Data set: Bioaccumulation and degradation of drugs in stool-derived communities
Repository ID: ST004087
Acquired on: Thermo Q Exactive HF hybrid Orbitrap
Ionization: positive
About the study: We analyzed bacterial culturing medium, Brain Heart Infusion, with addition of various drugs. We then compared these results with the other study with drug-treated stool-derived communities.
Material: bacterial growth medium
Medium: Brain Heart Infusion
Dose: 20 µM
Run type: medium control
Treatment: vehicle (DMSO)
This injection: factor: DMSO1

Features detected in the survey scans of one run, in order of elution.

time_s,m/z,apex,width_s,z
117,641.3297,6.1e5,4,-
117,574.2867,6.0e5,3,-
117,443.3234,5.9e5,4,-
117,230.1864,5.9e5,3,-
117,572.3656,4.7e5,3,-
117,338.1827,4.2e5,2,-
117,588.3761,4.2e5,3,-
117,416.0541,3.9e5,2,-
117,332.1818,3.6e5,7,-
117,586.3601,3.5e5,4,-
117,126.0663,2.6e6,1,-
117,262.0977,2.1e6,2,1
117,60.0643,1.9e6,8,-
117,392.2547,1.3e6,3,-
117,151.0867,1.2e6,3,-
117,242.1864,1.2e6,3,-
117,193.0973,6.4e5,4,-
117,248.1394,5.7e5,5,-
117,160.1333,5.7e5,6,-
117,313.1434,4.9e5,27,-
117,246.1335,4.7e5,7,-
117,342.1810,4.0e5,5,-
117,428.2505,3.4e5,3,-
118,172.1081,2.3e6,2,-
118,175.0867,2.1e6,2,-
118,239.1755,2.0e6,3,1
118,215.0485,9.4e5,5,-
118,60.0580,6.5e5,7,-
118,184.0970,6.3e5,2,-
118,318.2178,6.3e5,2,-
118,259.1036,6.2e5,2,-
118,150.0663,4.3e5,3,-
118,402.3078,2.3e6,3,1
118,313.1548,1.5e6,4,1
118,211.1191,1.5e6,3,-
118,221.0921,1.1e6,5,-
118,117.1025,9.2e5,2,-
118,283.1290,8.1e5,3,-
118,84.0561,5.2e5,2,-
118,512.2872,5.1e5,6,1
118,390.1763,4.9e5,4,-
118,280.9956,4.2e5,5,-
118,200.0918,2.2e6,3,-
118,552.3758,1.2e6,7,1
118,298.1147,1.0e6,3,-
118,147.0553,8.2e5,3,-
118,442.3106,5.3e5,5,-
118,213.1599,4.8e5,7,-
118,434.2765,3.7e5,2,-
118,218.0926,3.5e5,6,-
119,169.0972,4.4e6,2,1
119,109.0763,1.8e6,3,-
119,299.1965,1.2e6,4,1
119,554.3297,1.1e6,5,1
119,287.1423,7.5e5,7,-
119,177.1387,7.0e5,3,-
119,138.1027,6.3e5,4,-
119,376.2102,5.8e5,2,-
119,208.1558,4.3e5,2,-
119,366.2368,3.4e5,4,-
119,285.1346,4.1e6,2,-
119,127.0728,3.4e6,2,-
119,131.0948,2.7e6,3,-
119,303.1340,1.2e6,2,-
119,473.3448,7.9e5,2,-
119,219.1241,4.6e5,2,-
120,252.1473,3.1e6,2,-
120,62.7869,3.0e6,2,-
120,264.1708,2.5e6,3,1
120,62.7879,2.3e6,2,-
120,594.3975,2.0e6,2,1
120,441.3073,2.0e6,5,-
120,186.0873,1.7e6,2,-
120,113.0905,1.4e6,3,-
120,71.0690,1.2e6,3,-
120,625.3667,1.2e6,2,-
120,100.0509,1.1e6,2,-
120,110.0715,1.1e6,2,-
120,351.0752,8.9e5,2,-
120,626.3677,8.7e5,2,-
120,501.2937,7.0e5,2,-
120,273.1322,6.6e5,2,-
120,128.0707,5.7e5,15,-
120,534.2325,5.4e5,3,-
120,839.5226,5.4e5,3,-
120,291.1160,5.0e5,2,-
120,871.4917,4.8e5,3,-
120,148.1081,3.9e5,6,-
120,223.1554,3.6e5,4,-
120,189.1023,3.4e5,2,-
120,74.0969,2.3e6,16,-
120,169.0608,1.9e6,2,-
120,518.2589,1.6e6,3,1
120,370.2084,1.6e6,3,1
120,176.0918,1.3e6,5,-
120,231.1127,1.3e6,2,-
120,196.0969,1.2e6,3,-
120,99.0556,1.1e6,2,-
120,273.1598,1.0e6,2,-
120,241.1544,8.6e5,3,-
120,252.1695,7.8e5,3,-
120,221.1286,6.7e5,3,-
120,198.1601,6.1e5,3,-
120,541.3348,5.4e5,3,-
120,215.1027,4.7e5,4,-
120,550.1960,4.6e5,3,-
120,495.3291,4.4e5,2,-
120,358.1870,4.1e5,2,-
120,81.0452,4.1e5,3,-
120,390.2236,4.0e5,6,-
120,282.1337,3.9e5,5,-
120,124.0672,3.7e5,3,-
120,63.0378,3.5e5,2,-
120,212.0741,3.4e5,15,-
120,137.1415,3.4e5,2,-
120,200.1030,3.3e6,2,1
120,362.1935,1.8e6,3,-
120,210.1125,1.5e6,3,-
120,333.1811,1.2e6,2,-
120,588.4335,6.8e5,2,1
120,271.1440,5.0e5,2,-
120,199.1190,4.9e5,2,-
120,134.1177,4.3e5,2,-
120,643.3818,3.4e5,3,-
121,740.4555,3.3e6,2,1
121,627.3170,1.8e6,2,1
121,247.1189,1.8e6,2,-
121,239.1390,1.7e6,3,-
121,671.4126,8.4e5,2,1
121,310.1875,6.9e5,2,-
121,572.3446,6.4e5,2,-
121,217.1294,5.7e5,2,-
121,429.3072,5.5e5,4,-
121,102.0553,4.9e5,10,-
121,470.2613,4.8e5,6,-
121,607.3192,4.5e5,2,-
121,283.1653,4.2e5,5,-
121,678.3968,4.1e5,2,-
121,285.1243,3.8e5,4,-
121,223.0938,3.8e6,2,-
121,489.3649,3.8e6,2,1
121,419.2151,3.1e6,2,-
121,163.1230,1.2e6,3,-
121,127.0867,1.1e6,3,-
121,561.3135,9.9e5,3,1
121,328.1658,9.6e5,3,-
121,366.2247,6.3e5,3,-
121,267.1687,6.0e5,4,-
121,113.0479,5.4e5,2,-
121,453.2819,4.4e5,2,-
121,620.4022,3.6e5,2,-
121,148.0606,3.5e5,9,-
122,197.1286,4.7e6,3,1
122,216.0980,2.5e6,3,-
122,303.2391,2.3e6,3,1
122,61.2958,1.6e6,3,-
122,246.1832,1.3e6,3,-
122,61.2968,1.1e6,3,-
122,584.3218,7.7e5,2,-
122,345.1108,6.4e5,3,-
122,199.0714,6.0e5,3,-
122,207.1128,4.9e5,5,-
122,717.4556,4.8e5,3,-
122,152.0707,4.7e5,3,-
122,452.2506,2.0e6,5,1
122,374.1712,1.1e6,4,-
122,531.3290,9.0e5,2,-
122,644.4133,6.5e5,3,1
122,240.1019,5.8e5,3,-
122,692.3983,5.6e5,3,1
122,137.0710,5.5e5,3,-
122,233.0591,5.2e5,5,-
122,165.1135,4.5e5,4,-
122,301.1551,3.7e5,2,-
123,228.1707,1.4e6,2,-
123,445.2448,1.3e6,4,2
123,540.3758,9.6e5,3,1
123,327.2392,8.1e5,3,-
123,166.1340,7.3e5,4,-
123,332.2081,7.1e5,2,-
123,348.1556,6.6e5,3,-
123,417.2501,4.1e5,4,-
123,249.1600,4.1e5,7,-
123,251.1139,3.7e5,2,-
123,98.0604,3.7e5,4,-
123,126.0766,3.4e5,2,-
123,124.0871,4.8e6,8,-
123,401.2760,9.2e5,4,1
123,101.0713,6.7e5,7,-
123,228.1231,4.3e5,3,-
123,259.1291,3.7e5,4,-
123,98.8298,3.6e5,4,-
123,168.0657,3.5e5,2,-
123,378.2391,3.2e6,3,1
123,232.1182,1.6e6,3,-
123,249.0906,1.5e6,3,-
123,496.3242,7.7e5,3,1
123,392.1818,7.1e5,2,-
123,523.3612,5.6e5,2,-
123,228.0979,5.6e5,3,-
123,225.1600,4.1e5,3,-
123,240.1233,4.0e5,3,-
124,194.0926,4.3e6,2,1
124,211.1443,2.7e6,3,-
124,268.1293,2.3e6,2,1
124,131.1181,2.0e6,4,-
124,498.3290,1.9e6,2,1
124,174.1239,1.6e6,3,-
124,185.1286,6.7e5,3,-
124,158.0813,6.3e5,19,-
124,678.4196,5.5e5,3,1
124,324.1457,5.2e5,2,-
124,301.2488,4.7e5,2,-
124,243.0800,4.4e5,3,-
124,429.2348,4.3e5,7,-
124,435.2608,4.2e5,3,-
124,355.1867,4.1e5,6,-
124,316.1869,4.0e5,3,-
124,140.0707,2.9e6,2,1
124,151.0867,1.1e6,3,-
124,154.1089,6.7e5,2,-
124,684.3723,4.9e5,2,-
124,157.0973,4.6e5,3,-
124,126.0664,3.9e5,2,-
124,352.1660,3.5e5,2,-
124,296.1970,3.5e5,6,-
125,171.1129,3.0e6,2,-
125,113.0712,1.9e6,3,-
125,155.1180,1.3e6,2,-
125,239.0850,1.3e6,3,-
125,282.1927,1.2e6,2,-
125,414.2237,1.0e6,2,-
125,532.3138,7.9e5,2,-
125,359.2081,7.2e5,3,-
125,106.0866,6.2e5,3,-
125,150.0663,5.8e5,2,-
125,408.2495,4.9e5,5,-
125,126.0916,4.3e5,2,-
125,288.1014,4.1e5,3,-
125,314.0919,4.4e6,2,1
125,273.1270,2.7e6,2,1
125,377.1458,2.5e6,2,1
125,210.1126,1.7e6,3,-
125,388.2920,1.5e6,3,1
125,319.1656,1.5e6,3,-
125,172.0969,1.3e6,2,-
125,270.2178,1.0e6,2,-
125,238.1189,9.9e5,2,-
125,415.2917,8.7e5,5,1
125,143.1180,8.3e5,3,-
125,251.1394,7.1e5,2,-
125,90.0917,6.7e5,3,-
125,708.4299,5.8e5,3,-
125,172.1082,5.3e5,3,-
125,285.1553,4.4e5,3,-
125,358.1433,4.2e5,5,-
125,400.2920,4.1e5,8,-
125,149.1075,3.6e5,3,-
125,199.1442,1.2e6,5,-
125,176.1282,1.2e6,2,-
125,252.1821,1.2e6,2,-
125,337.2236,8.8e5,3,-
125,447.2604,8.5e5,6,-
125,247.1290,7.4e5,4,-
125,643.3828,5.2e5,2,1
125,304.2024,4.7e5,2,-
125,167.0816,3.4e5,5,-
126,215.1392,1.2e6,3,-
126,159.1129,1.1e6,3,-
126,147.0765,7.7e5,2,-
126,218.1388,7.0e5,3,-
126,205.0971,4.6e5,2,-
126,459.2630,4.4e5,9,-
126,215.0850,4.2e5,2,-
126,238.1077,3.5e5,2,-
126,269.0883,4.3e6,3,-
126,132.1132,4.1e6,2,-
126,485.3450,3.2e6,3,1
126,564.3506,2.2e6,2,-
126,213.0872,1.3e6,3,-
126,301.2233,7.1e5,2,-
126,226.1546,6.9e5,2,-
126,154.0975,5.3e5,2,-
126,244.1292,4.6e5,3,-
126,267.1339,4.3e5,3,-
127,407.2389,3.6e6,3,1
127,231.1165,3.0e6,8,-
127,503.1998,2.3e6,2,-
127,443.2501,1.7e6,3,1
127,256.2022,1.6e6,2,-
127,449.2746,1.0e6,3,-
127,204.1230,6.3e5,2,-
127,134.1177,5.8e5,3,-
127,110.0715,2.4e6,2,-
127,234.1124,2.1e6,2,-
127,335.0437,1.4e6,2,-
127,576.3505,1.4e6,2,-
127,282.1926,1.1e6,2,-
127,271.1650,1.0e6,4,-
127,673.3191,9.6e5,3,1
127,482.2976,6.8e5,2,-
127,387.2603,5.5e5,2,-
127,89.0601,5.1e5,17,-
127,665.3057,4.8e5,3,-
127,722.3987,4.5e5,2,-
128,238.1915,2.9e6,2,1
128,116.0817,2.9e6,2,-
128,562.3353,2.6e6,2,1
128,314.1789,1.3e6,3,2
128,150.0776,1.1e6,2,-
128,694.4145,1.0e6,2,-
128,287.1713,9.6e5,2,-
128,350.2074,7.9e5,3,-
128,70.0661,6.2e5,3,-
128,596.3220,4.8e5,4,-
128,234.1065,4.1e5,4,-
128,156.8386,4.1e5,3,-
128,156.8353,3.9e5,3,-
128,69.8162,3.7e5,3,-
128,195.1606,3.5e6,2,-
128,169.0972,2.7e6,3,-
128,344.1819,1.9e6,2,-
128,649.3319,1.3e6,4,1
128,431.2320,9.0e5,5,-
128,544.3138,7.8e5,2,-
128,69.7046,7.5e5,4,-
128,159.0918,7.0e5,2,-
128,364.2235,6.4e5,2,-
128,185.0921,6.1e5,3,-
128,69.7058,4.5e5,4,-
128,282.1819,4.4e5,3,-
128,97.0400,4.1e5,2,-
128,357.2286,4.3e6,2,1
128,304.1768,4.2e6,2,-
128,83.0496,3.3e6,2,-
128,324.1456,3.2e6,2,-
128,528.2487,1.7e6,2,1
128,207.1130,1.2e6,3,-
128,790.4122,9.0e5,6,1
128,137.0710,8.3e5,2,-
128,386.2761,8.0e5,4,-
128,107.0706,7.6e5,28,-
128,67.5473,7.6e5,2,-
128,67.5485,5.6e5,2,-
128,238.1554,3.9e5,5,-
128,512.3442,3.5e5,5,-
129,224.1758,2.9e6,2,-
129,297.1268,2.5e6,2,-
129,183.1128,2.2e6,3,-
129,754.4495,7.8e5,2,-
129,118.0977,6.9e5,2,-
129,396.2243,6.7e5,2,-
129,176.0820,6.7e5,2,-
129,273.1449,6.6e5,4,-
129,269.1500,4.0e5,2,-
129,242.1133,2.0e6,4,-
129,294.1673,1.8e6,2,-
129,202.1550,1.3e6,2,-
129,326.1711,1.3e6,7,-
129,209.1286,1.3e6,6,-
129,479.2865,1.1e6,2,-
129,217.1546,8.2e5,3,-
129,273.2177,5.7e5,2,-
129,484.3133,5.5e5,2,-
129,546.3276,4.5e5,3,-
129,414.1875,4.1e5,4,-
129,157.1336,3.7e5,4,-
129,681.4005,3.7e5,2,-
130,293.1721,4.3e6,2,-
130,257.1008,2.0e6,2,-
130,76.0762,1.3e6,3,-
130,550.3353,1.3e6,2,-
130,117.1025,1.2e6,3,-
130,549.3396,1.0e6,2,-
130,273.0745,9.6e5,4,-
130,513.2684,9.2e5,2,-
130,214.1073,8.9e5,3,-
130,673.4042,8.9e5,2,-
130,82.0536,7.7e5,2,-
130,497.3450,6.9e5,2,-
130,223.1444,6.7e5,5,-
130,361.1982,6.1e5,8,-
130,253.1184,5.3e5,3,-
130,249.1708,4.5e5,2,-
130,210.1236,3.9e5,6,-
130,582.3968,3.8e5,2,-
130,667.3553,3.6e5,2,-
130,725.3985,4.1e6,2,1
130,524.3446,3.3e6,3,1
130,110.0715,2.1e6,3,-
130,657.3967,1.3e6,2,1
130,413.2756,9.1e5,4,-
130,374.2761,8.7e5,2,-
130,207.1240,7.9e5,5,-
130,235.0932,7.5e5,3,-
130,792.4390,6.9e5,2,-
130,271.1401,4.9e5,4,-
130,122.8197,4.6e5,2,-
130,255.1336,3.8e5,4,-
130,445.3024,3.6e5,3,-
